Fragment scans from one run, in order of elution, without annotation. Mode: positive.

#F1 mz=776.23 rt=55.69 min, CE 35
+++ (over 25%): 281.08, 495.49, 496.46, 497.53, 503.86, 519.51, 520.34, 521.38, 522.39, 523.39, 614.55, 633.70, 740.83, 741.63

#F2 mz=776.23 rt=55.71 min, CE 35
+++ (over 25%): 495.35, 519.28, 521.47, 613.57, 739.91, 740.76, 757.53
++ (5 to 25%): 281.24, 429.16, 497.48, 502.94, 614.63, 632.66, 715.59

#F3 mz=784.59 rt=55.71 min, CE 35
+++ (over 25%): 493.38, 528.60, 538.38, 560.14, 578.56, 605.40, 626.52, 724.53, 725.42, 748.81, 757.84, 765.76, 766.82, 767.69

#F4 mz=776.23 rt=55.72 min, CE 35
+++ (over 25%): 496.47, 522.42, 614.69, 633.63, 741.73, 758.57, 759.38
++ (5 to 25%): 495.57, 497.51, 502.88, 504.04, 521.43, 716.67, 740.93

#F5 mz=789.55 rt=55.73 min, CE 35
+++ (over 25%): 511.42, 519.41
+ (up to 5%): 520.40, 731.15

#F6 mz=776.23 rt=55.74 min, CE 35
+++ (over 25%): 281.14, 355.15, 370.91, 429.07, 445.02, 502.94, 518.94, 739.99, 740.68
++ (5 to 25%): 267.11, 297.16, 341.05, 521.43, 613.57

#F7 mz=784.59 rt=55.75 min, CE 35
+++ (over 25%): 643.45, 699.23, 725.33, 766.12, 767.09
++ (5 to 25%): 412.53, 488.64, 529.45, 587.21, 600.17, 605.16, 725.97, 727.14, 767.86

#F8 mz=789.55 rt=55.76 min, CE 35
+++ (over 25%): 511.40, 519.33
+ (up to 5%): 520.49, 770.95

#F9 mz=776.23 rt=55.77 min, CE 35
+++ (over 25%): 495.74, 496.58, 504.03, 519.50, 520.52, 521.54, 522.36, 523.39, 614.55, 633.72, 635.87, 717.77, 741.63, 759.69

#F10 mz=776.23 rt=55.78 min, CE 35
+++ (over 25%): 281.13, 355.18, 370.99, 429.06, 444.99, 502.86, 740.55
++ (5 to 25%): 267.17, 297.07, 341.01, 519.06, 613.56, 633.57, 757.51

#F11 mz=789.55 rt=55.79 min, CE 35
+++ (over 25%): 511.40, 519.38
+ (up to 5%): 520.47

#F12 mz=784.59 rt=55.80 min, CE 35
+++ (over 25%): 309.46, 461.36, 488.35, 491.99, 605.40, 641.60, 661.41, 669.72, 724.88, 726.74, 740.52, 766.55, 767.47
++ (5 to 25%): 696.52

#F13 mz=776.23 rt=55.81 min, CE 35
+++ (over 25%): 495.54, 496.42, 497.57, 519.35, 521.49, 522.51, 614.59, 633.62, 634.89, 715.79, 716.78, 719.33, 741.62, 759.65

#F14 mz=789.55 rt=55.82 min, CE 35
+++ (over 25%): 511.45, 519.43
++ (5 to 25%): 512.46, 520.45
+ (up to 5%): 335.24, 513.46, 521.53, 606.32, 607.56, 608.39, 729.67, 769.77, 770.68, 771.50

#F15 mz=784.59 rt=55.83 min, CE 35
+++ (over 25%): 309.43, 461.46, 643.52, 725.55, 766.57, 767.35
++ (5 to 25%): 308.34, 313.51, 331.27, 430.26, 599.78, 679.45, 684.13, 740.06

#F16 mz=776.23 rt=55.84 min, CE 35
+++ (over 25%): 495.37, 502.91, 519.40, 521.50, 613.58, 632.67, 740.01, 757.56
++ (5 to 25%): 371.09, 429.04, 687.69, 701.67, 740.98, 758.52

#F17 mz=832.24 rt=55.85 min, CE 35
+++ (over 25%): 281.17, 355.06
++ (5 to 25%): 251.02, 265.12, 267.05, 341.16, 429.15, 503.01, 521.35, 551.38, 813.63
+ (up to 5%): 284.95, 415.09, 814.66

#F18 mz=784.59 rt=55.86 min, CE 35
+++ (over 25%): 605.34
++ (5 to 25%): 327.39, 335.36, 587.51, 749.50
+ (up to 5%): 261.31, 309.32, 697.86, 723.52, 724.61, 748.28, 765.51, 766.67, 767.52

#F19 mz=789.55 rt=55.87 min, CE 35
+++ (over 25%): 511.42, 519.43
+ (up to 5%): 520.55

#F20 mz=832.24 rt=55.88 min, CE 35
+++ (over 25%): 267.16, 281.23, 355.10
++ (5 to 25%): 251.18, 341.13, 429.05, 502.99, 521.48, 551.39, 813.72
+ (up to 5%): 285.04, 415.17, 522.53, 771.72

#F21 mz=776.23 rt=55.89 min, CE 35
+++ (over 25%): 495.37, 496.43, 519.51, 521.48, 522.44, 613.66, 632.62, 633.78, 740.49, 757.60
++ (5 to 25%): 370.92, 701.44, 715.73, 758.63

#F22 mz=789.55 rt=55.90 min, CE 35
+++ (over 25%): 511.45, 519.37
++ (5 to 25%): 512.48, 520.36
+ (up to 5%): 513.57, 521.38, 606.37, 607.60, 608.49, 727.70, 729.65, 769.54, 770.54, 771.50

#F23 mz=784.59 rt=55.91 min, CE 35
+++ (over 25%): 309.34, 605.13, 767.26
++ (5 to 25%): 280.31, 335.52, 507.55, 510.66, 556.39, 643.68, 699.38, 724.76, 738.64, 762.97, 766.59

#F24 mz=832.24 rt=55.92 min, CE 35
+++ (over 25%): 281.15, 355.15
++ (5 to 25%): 251.06, 265.14, 267.08, 341.04, 415.12, 429.10, 503.10, 521.29, 551.44, 813.62
+ (up to 5%): 285.07, 814.77

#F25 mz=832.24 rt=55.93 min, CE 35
+++ (over 25%): 281.04, 355.14, 356.16
++ (5 to 25%): 251.06, 265.10, 267.14, 268.16, 282.18, 298.78, 340.92, 428.96, 430.07, 503.03, 504.10

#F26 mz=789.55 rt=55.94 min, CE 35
+++ (over 25%): 511.41, 519.41, 520.45
++ (5 to 25%): 512.38
+ (up to 5%): 335.42, 513.51, 521.54, 607.36, 608.50, 727.58, 729.62, 769.62, 770.51, 771.46

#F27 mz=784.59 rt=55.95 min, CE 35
+++ (over 25%): 309.41, 762.58, 766.74, 767.51
++ (5 to 25%): 587.52, 604.32, 605.32, 622.52, 643.50, 721.60, 724.61, 725.67, 740.00, 749.40

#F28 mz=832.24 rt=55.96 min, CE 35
+++ (over 25%): 281.24, 355.18
++ (5 to 25%): 251.09, 267.06, 298.99, 341.10, 415.11, 429.12, 503.01, 521.47
+ (up to 5%): 249.00, 285.03, 813.67, 814.63

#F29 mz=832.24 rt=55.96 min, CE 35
+++ (over 25%): 267.05, 281.15, 355.08, 356.08
++ (5 to 25%): 251.03, 268.15, 282.15, 298.81, 341.21, 429.01, 430.12, 503.01, 504.05, 815.60

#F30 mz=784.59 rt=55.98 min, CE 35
+++ (over 25%): 587.49, 605.29
++ (5 to 25%): 327.45, 335.25, 749.51, 767.41
+ (up to 5%): 261.29, 309.44, 697.81, 723.46, 748.68, 763.74, 765.19, 766.38

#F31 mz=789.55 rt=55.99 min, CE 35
+++ (over 25%): 511.41, 519.40
+ (up to 5%): 327.32, 495.50, 520.42, 771.73

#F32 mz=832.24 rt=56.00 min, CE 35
+++ (over 25%): 281.10, 355.21
++ (5 to 25%): 251.04, 267.00, 298.80, 341.15, 429.12, 503.00, 521.31, 551.32, 813.66
+ (up to 5%): 248.99, 285.00, 415.14

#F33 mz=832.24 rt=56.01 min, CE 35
+++ (over 25%): 281.15, 355.14, 356.21
++ (5 to 25%): 251.14, 265.18, 267.10, 268.14, 282.17, 284.92, 341.18, 428.97, 430.09, 502.97, 503.97

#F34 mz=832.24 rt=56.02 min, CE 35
+++ (over 25%): 267.04, 281.15, 355.12
++ (5 to 25%): 251.11, 282.12, 284.89, 298.93, 341.13, 356.19, 429.09, 502.98, 812.52
+ (up to 5%): 268.11, 430.20

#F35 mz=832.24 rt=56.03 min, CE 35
+++ (over 25%): 281.15, 355.07, 356.04
++ (5 to 25%): 249.13, 251.15, 266.98, 268.06, 282.13, 284.85, 341.05, 428.97, 430.14, 502.97, 504.03

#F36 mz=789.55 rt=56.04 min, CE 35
+++ (over 25%): 511.50, 519.43
+ (up to 5%): 512.66, 520.46, 535.41, 729.72, 771.54

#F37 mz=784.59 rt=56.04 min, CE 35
+++ (over 25%): 309.44, 762.70, 767.35
++ (5 to 25%): 441.23, 450.72, 461.59, 605.34, 642.56, 725.73, 726.55, 739.83, 741.16, 765.92, 766.70

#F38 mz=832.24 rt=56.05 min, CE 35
+++ (over 25%): 267.09, 281.04, 355.12, 356.20, 357.12
++ (5 to 25%): 268.21, 269.11, 282.16, 283.16, 341.01, 431.13, 504.06, 505.19, 551.65

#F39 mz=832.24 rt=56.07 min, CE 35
+++ (over 25%): 267.02, 281.21, 355.10
++ (5 to 25%): 249.17, 251.19, 282.13, 341.09, 356.20, 415.09, 429.06, 502.99, 551.38, 812.56, 814.70

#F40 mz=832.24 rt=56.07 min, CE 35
+++ (over 25%): 267.11, 281.14, 355.11, 356.10
++ (5 to 25%): 251.11, 268.09, 282.10, 341.14, 342.19, 416.23, 428.96, 430.03, 503.03, 504.01

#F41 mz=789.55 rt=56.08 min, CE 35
+++ (over 25%): 511.44, 519.39
+ (up to 5%): 520.30, 535.44, 771.44

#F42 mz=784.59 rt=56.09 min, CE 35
+++ (over 25%): 309.50, 461.40, 643.56, 725.76, 767.18
++ (5 to 25%): 302.13, 353.32, 555.94, 616.78, 684.81, 733.80, 738.50, 762.67, 766.08

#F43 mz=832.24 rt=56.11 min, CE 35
+++ (over 25%): 281.14, 355.13
++ (5 to 25%): 251.17, 267.08, 268.28, 282.20, 298.77, 341.09, 356.22, 429.08, 503.00, 551.39
+ (up to 5%): 415.17, 812.65

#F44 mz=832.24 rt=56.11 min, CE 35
+++ (over 25%): 267.08, 281.13, 355.11, 356.23
++ (5 to 25%): 251.04, 268.22, 282.13, 341.01, 429.10, 503.00, 504.07, 814.93
+ (up to 5%): 285.03, 430.00

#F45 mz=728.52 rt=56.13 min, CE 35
+++ (over 25%): 599.48, 709.58, 710.84, 711.45
++ (5 to 25%): 333.41, 429.56, 449.41, 473.49, 566.44, 587.59, 642.64, 669.69, 682.64, 683.52

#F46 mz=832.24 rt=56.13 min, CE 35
+++ (over 25%): 281.16, 355.08, 356.07, 357.15
++ (5 to 25%): 267.05, 269.10, 282.19, 283.17, 429.07, 430.03, 431.04, 503.02, 504.02, 504.92

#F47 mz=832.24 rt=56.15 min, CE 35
+++ (over 25%): 267.07, 281.19, 355.12
++ (5 to 25%): 251.11, 282.20, 341.28, 356.12, 429.01, 503.01, 504.07
+ (up to 5%): 249.05, 269.09, 285.01, 298.89

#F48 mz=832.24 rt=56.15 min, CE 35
+++ (over 25%): 267.05, 281.13, 355.12, 356.21
++ (5 to 25%): 251.02, 268.13, 282.11, 341.07, 415.15, 429.05, 430.04, 502.95, 504.09
+ (up to 5%): 551.44

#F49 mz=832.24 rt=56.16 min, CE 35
+++ (over 25%): 267.10, 281.14, 355.14, 356.15, 357.17
++ (5 to 25%): 251.06, 268.14, 282.12, 283.13, 341.05, 429.05, 431.08, 504.87, 605.54

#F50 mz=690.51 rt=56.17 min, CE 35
+++ (over 25%): 575.59, 671.66, 672.54, 673.20
++ (5 to 25%): 335.07, 444.68, 574.96, 605.24, 609.53, 617.56, 627.43, 629.69, 631.57, 642.87

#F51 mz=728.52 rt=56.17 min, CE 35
+++ (over 25%): 599.55, 709.88, 710.53, 711.21
++ (5 to 25%): 323.46, 439.55, 451.43, 473.37, 587.49, 598.85, 640.67, 647.14, 669.79, 682.73

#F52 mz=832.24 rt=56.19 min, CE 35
+++ (over 25%): 281.13, 355.14, 356.14
++ (5 to 25%): 251.11, 265.17, 267.13, 282.19, 341.11, 415.11, 429.01, 502.96
+ (up to 5%): 249.10, 285.02, 814.65

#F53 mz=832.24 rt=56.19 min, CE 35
+++ (over 25%): 266.99, 281.09, 355.09, 356.11
++ (5 to 25%): 251.02, 268.04, 282.16, 285.04, 298.73, 341.05, 429.02, 430.08, 503.07, 503.99

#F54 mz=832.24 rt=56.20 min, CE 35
+++ (over 25%): 267.12, 281.23, 355.10, 356.14, 357.14
++ (5 to 25%): 269.07, 282.16, 283.13, 298.67, 429.06, 431.04, 503.08, 505.04, 815.64

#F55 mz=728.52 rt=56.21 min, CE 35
+++ (over 25%): 599.53, 709.69, 710.84, 711.55
++ (5 to 25%): 449.51, 463.57, 473.12, 481.31, 587.57, 629.45, 649.61, 669.15, 670.03, 683.53

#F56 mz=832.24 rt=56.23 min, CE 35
+++ (over 25%): 281.14, 355.09
++ (5 to 25%): 251.07, 265.07, 267.12, 282.14, 341.15, 356.17, 429.03, 502.92
+ (up to 5%): 249.00, 298.77, 415.14, 430.12

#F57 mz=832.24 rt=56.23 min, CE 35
+++ (over 25%): 267.13, 281.08, 355.13, 356.14
++ (5 to 25%): 251.03, 268.11, 282.07, 284.99, 341.15, 429.05, 430.11, 502.97, 503.94, 815.54

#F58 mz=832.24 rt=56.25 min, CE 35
+++ (over 25%): 266.97, 281.11, 355.15, 356.16, 357.11
++ (5 to 25%): 251.05, 268.00, 269.08, 282.22, 283.22, 428.94, 430.15, 431.16, 504.81

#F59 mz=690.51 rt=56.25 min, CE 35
+++ (over 25%): 575.69, 630.03, 671.75, 672.56, 673.26
++ (5 to 25%): 517.68, 559.69, 575.07, 602.71, 615.58, 631.08, 632.20, 645.39, 671.02

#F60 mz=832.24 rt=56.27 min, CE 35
+++ (over 25%): 267.04, 281.13, 355.09
++ (5 to 25%): 251.11, 341.06, 356.11, 429.00, 503.02
+ (up to 5%): 249.08, 282.18, 284.95, 298.82, 430.10, 504.11

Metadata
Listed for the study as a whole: Medicago truncatula, blank sample
Mass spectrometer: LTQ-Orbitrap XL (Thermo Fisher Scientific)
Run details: organism: Medicago truncatula; cultivar: Jemalong A17; treatment: 34S-labeled; tissue: shoot
Data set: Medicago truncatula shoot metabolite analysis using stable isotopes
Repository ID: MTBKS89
